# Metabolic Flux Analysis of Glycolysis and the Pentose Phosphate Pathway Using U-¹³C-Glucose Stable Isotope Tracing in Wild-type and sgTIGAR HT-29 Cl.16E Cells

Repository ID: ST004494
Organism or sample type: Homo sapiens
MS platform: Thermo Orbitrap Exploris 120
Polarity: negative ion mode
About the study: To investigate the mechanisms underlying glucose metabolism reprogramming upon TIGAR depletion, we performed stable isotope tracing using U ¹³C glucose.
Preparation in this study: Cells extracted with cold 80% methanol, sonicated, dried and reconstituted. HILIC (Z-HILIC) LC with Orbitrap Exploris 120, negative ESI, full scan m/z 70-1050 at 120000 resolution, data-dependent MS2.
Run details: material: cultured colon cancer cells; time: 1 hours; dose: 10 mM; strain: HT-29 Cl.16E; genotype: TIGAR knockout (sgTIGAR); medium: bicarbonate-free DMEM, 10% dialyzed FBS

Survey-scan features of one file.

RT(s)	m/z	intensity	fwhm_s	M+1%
335	161.0455	2.1e5	4	-
335	78.9590	6.6e5	3	-
335	196.0365	6.0e5	2	-
335	197.0399	4.3e5	2	-
335	130.0874	4.1e5	19	-
335	195.0331	4.1e5	2	-
335	273.9418	2.5e5	2	-
335	87.0087	2.1e5	2	-
335	656.0588	2.1e5	3	-
335	113.0155	1.8e5	3	-
335	650.0380	1.7e6	3	23
335	229.0119	1.2e6	2	-
335	732.0409	9.6e5	3	-
335	628.5581	8.4e5	2	19
335	328.9372	5.5e5	2	-
335	211.0013	5.0e5	2	-
335	748.0153	3.9e5	3	20
335	814.0445	3.5e5	3	-
335	136.8917	3.2e5	4	-
335	666.0116	2.9e5	3	-
335	647.0340	2.5e5	1	-
335	641.0904	2.5e5	14	-
335	713.0342	2.5e5	3	-
335	323.0287	2.4e5	2	-
335	642.0571	2.4e5	2	-
335	306.5469	2.3e5	2	-
335	858.0754	1.9e5	2	-
335	975.5614	1.8e5	2	-
335	710.0434	1.7e5	2	-
335	617.1111	1.3e6	2	28
335	634.0762	1.1e6	3	26
335	705.9996	9.8e5	1	30
335	494.0470	9.8e5	2	13
335	111.0200	8.3e5	2	-
335	644.0302	8.2e5	2	25
335	636.0830	7.8e5	3	-
335	684.0515	7.7e5	2	25
335	639.0476	7.4e5	2	47
335	563.0687	7.2e5	2	16
335	112.0517	7.0e5	3	-
